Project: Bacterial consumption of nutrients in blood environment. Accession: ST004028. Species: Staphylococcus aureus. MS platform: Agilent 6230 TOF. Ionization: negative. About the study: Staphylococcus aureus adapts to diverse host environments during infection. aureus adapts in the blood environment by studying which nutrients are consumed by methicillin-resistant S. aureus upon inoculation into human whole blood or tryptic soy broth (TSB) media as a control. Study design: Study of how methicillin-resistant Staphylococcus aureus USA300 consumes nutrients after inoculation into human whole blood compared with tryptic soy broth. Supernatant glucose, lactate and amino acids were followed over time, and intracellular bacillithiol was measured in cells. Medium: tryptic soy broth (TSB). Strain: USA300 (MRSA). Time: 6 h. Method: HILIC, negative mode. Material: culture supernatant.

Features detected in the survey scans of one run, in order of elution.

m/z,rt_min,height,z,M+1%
414.992,13.28,6.5e3,-,-
186.918,13.28,5.6e3,-,-
132.921,13.29,1.3e4,-,-
1021.606,13.29,7.7e3,-,-
374.922,13.33,1.7e4,-,-
144.922,13.34,3.5e4,1,18
232.936,13.34,7.4e3,-,-
314.923,13.34,7.1e3,-,-
298.919,13.34,6.8e3,-,-
186.916,13.34,6.3e3,-,-
236.957,13.38,1.1e4,-,-
238.931,13.38,1.1e4,-,-
111.870,13.39,8.5e3,-,-
174.980,13.41,6.3e3,-,-
270.950,13.41,6.0e3,-,-
215.870,13.43,1.1e4,-,-
985.461,13.43,7.9e3,2,113
236.961,13.44,1.1e4,-,-
280.937,13.48,1.3e4,-,-
132.922,13.48,1.3e4,-,-
136.885,13.48,1.1e4,-,-
1050.983,13.49,8.1e3,2,119
1037.987,13.49,7.3e3,-,-
314.933,13.49,7.0e3,-,-
137.007,13.49,6.0e3,-,-
296.976,13.51,1.0e4,-,-
112.937,13.53,1.4e4,-,-
217.865,13.63,6.0e3,-,-
298.913,13.66,6.0e3,-,-
265.851,13.67,1.2e4,-,-
222.898,13.67,6.7e3,-,-
358.927,13.69,1.5e4,-,-
296.904,13.69,1.2e4,-,-
414.978,13.69,6.3e3,-,-
261.813,13.71,6.2e3,-,-
259.815,13.74,3.9e4,-,-
90.129,13.74,1.1e4,-,-
136.888,13.74,9.4e3,-,-
154.901,13.76,6.8e3,-,-
209.833,13.79,1.8e4,-,-
163.896,13.79,9.8e3,-,-
253.828,13.79,8.8e3,-,-
210.962,13.82,2.4e4,-,-
111.865,13.86,8.5e3,-,-
256.822,13.87,1.0e4,-,-
258.818,13.89,9.6e3,-,-
414.984,13.94,7.3e3,-,-
298.903,13.97,7.1e3,-,-
174.980,13.99,9.0e3,-,-
267.848,13.99,8.1e3,-,-
340.926,13.99,7.8e3,-,-
296.907,14.04,1.3e4,-,-
252.983,14.06,7.3e3,-,-
268.801,14.07,6.4e3,-,-
112.937,14.11,1.6e4,-,-
357.026,14.11,9.2e3,-,-
365.033,14.11,6.1e3,-,-
222.894,14.11,6.0e3,-,-
1038.001,14.12,7.4e3,-,-
137.006,14.12,6.5e3,-,-
154.898,14.12,6.5e3,-,-
210.960,14.16,2.4e4,-,-
258.954,14.16,6.4e3,-,-
317.830,14.19,1.1e4,-,-
171.065,14.24,5.9e3,-,-
315.833,14.26,1.6e4,1,22
272.964,14.26,6.5e3,-,-
154.901,14.27,6.9e3,-,-
90.138,14.42,1.1e4,-,-
111.871,14.42,8.9e3,-,-
414.974,14.42,7.2e3,-,-
299.837,14.47,6.1e3,-,-
1038.004,14.49,6.5e3,-,-
167.835,14.52,1.0e4,-,-
154.894,14.52,7.1e3,-,-
212.962,14.52,7.0e3,-,-
98.961,14.52,5.8e3,-,-
1022.787,14.54,5.7e3,-,-
210.959,14.59,2.6e4,-,-
169.833,14.61,1.3e4,-,-
414.971,14.62,7.4e3,-,-
298.903,14.67,7.6e3,-,-
258.954,14.67,5.7e3,-,-
116.928,14.72,1.1e4,-,-
135.970,14.77,3.4e4,-,-
137.005,14.77,6.6e3,-,-
212.964,14.82,6.2e3,-,-
90.137,14.84,1.2e4,-,-
298.903,14.84,6.4e3,-,-
414.976,14.86,6.4e3,-,-
235.032,14.89,5.7e3,-,-
354.011,14.92,6.0e3,-,-
210.931,14.94,2.1e4,-,-
236.962,14.94,9.1e3,-,-
212.961,14.94,6.9e3,-,-
90.132,14.99,1.2e4,-,-
1037.991,14.99,7.1e3,-,-
176.826,14.99,6.4e3,-,-
157.864,14.99,6.3e3,-,-
1021.639,15.01,8.5e3,-,-
210.967,15.02,2.7e4,-,-
357.012,15.04,6.6e3,-,-
488.985,15.07,5.7e3,-,-
137.006,15.11,6.1e3,-,-
162.908,15.14,2.3e4,-,-
171.831,15.14,9.9e3,-,-
236.966,15.14,9.5e3,-,-
357.019,15.14,7.1e3,-,-
213.879,15.21,6.4e3,-,-
210.959,15.22,2.6e4,-,-
1021.626,15.22,7.9e3,-,-
156.014,15.22,6.4e3,-,-
90.138,15.24,1.1e4,-,-
357.014,15.24,6.6e3,-,-
187.860,15.37,2.4e4,-,-
238.858,15.39,1.9e4,-,-
199.804,15.39,1.9e4,-,-
161.843,15.39,1.3e4,-,-
155.866,15.39,7.9e3,-,-
197.807,15.41,4.0e4,-,-
175.980,15.41,1.4e4,-,-
239.828,15.41,9.2e3,-,-
414.971,15.41,7.7e3,-,-
195.810,15.42,3.3e4,-,-
174.827,15.42,2.2e4,-,-
174.983,15.42,8.7e3,-,-
137.006,15.42,6.8e3,-,-
240.855,15.44,1.3e4,-,-
153.868,15.44,1.1e4,-,-
269.130,15.44,6.9e3,-,-
154.892,15.44,6.7e3,-,-
172.830,15.46,4.0e4,-,-
158.845,15.46,2.6e4,-,-
166.832,15.46,1.5e4,-,-
189.857,15.47,1.6e4,-,-
154.894,15.47,6.2e3,-,-
168.835,15.51,3.5e4,-,-
357.023,15.52,8.2e3,-,-
210.967,15.54,3.2e4,-,-
210.931,15.56,2.6e4,-,-
111.865,15.57,8.8e3,-,-
136.865,15.59,8.5e3,-,-
222.889,15.61,6.2e3,-,-
204.969,15.62,1.2e4,-,-
286.862,15.62,9.8e3,-,-
129.975,15.64,2.5e4,-,-
164.940,15.64,1.7e4,-,-
153.973,15.64,1.0e4,-,-
288.859,15.64,9.3e3,-,-
298.893,15.64,7.8e3,-,-
374.068,15.64,7.6e3,-,-
174.958,15.64,6.3e3,-,-
198.960,15.64,5.8e3,-,-
103.974,15.66,1.1e4,-,-
154.972,15.67,1.2e4,-,-
212.963,15.67,7.2e3,-,-
280.833,15.67,5.8e3,-,-
235.031,15.69,8.2e3,-,-
286.026,15.69,7.8e3,-,-
480.951,15.69,6.0e3,-,-
168.951,15.69,5.8e3,-,-
357.027,15.72,8.0e3,-,-
154.898,15.72,7.6e3,-,-
414.976,15.74,7.7e3,-,-
154.894,15.76,8.5e3,-,-
137.007,15.76,7.1e3,-,-
272.958,15.87,6.1e3,-,-
296.974,15.87,5.8e3,-,-
374.920,15.89,8.7e3,-,-
212.962,15.89,6.1e3,-,-
280.831,15.97,5.8e3,-,-
296.904,16.01,1.1e4,-,-
314.923,16.01,5.6e3,-,-
357.021,16.04,8.4e3,-,-
270.800,16.04,6.6e3,-,-
358.927,16.09,1.3e4,-,-
1037.998,16.09,7.4e3,-,-
298.900,16.09,6.4e3,-,-
317.830,16.09,5.8e3,-,-
112.937,16.12,1.5e4,-,-
211.931,16.14,5.7e3,-,-
1021.635,16.16,8.3e3,-,-
348.923,16.16,5.6e3,-,-
256.822,16.17,5.9e3,-,-
154.893,16.24,7.7e3,-,-
111.873,16.26,8.8e3,-,-
298.896,16.26,5.9e3,-,-
212.927,16.27,5.7e3,-,-
90.137,16.32,1.3e4,-,-
170.863,16.37,1.2e4,-,-
265.853,16.37,6.2e3,-,-
164.936,16.39,1.1e4,-,-
298.899,16.49,5.8e3,-,-
164.937,16.52,1.0e4,-,-
348.925,16.52,5.9e3,-,-
237.954,16.56,9.7e3,-,-
414.969,16.59,8.7e3,-,-
172.861,16.61,8.5e3,-,-
241.824,16.62,9.0e3,-,-
211.930,16.69,6.1e3,-,-
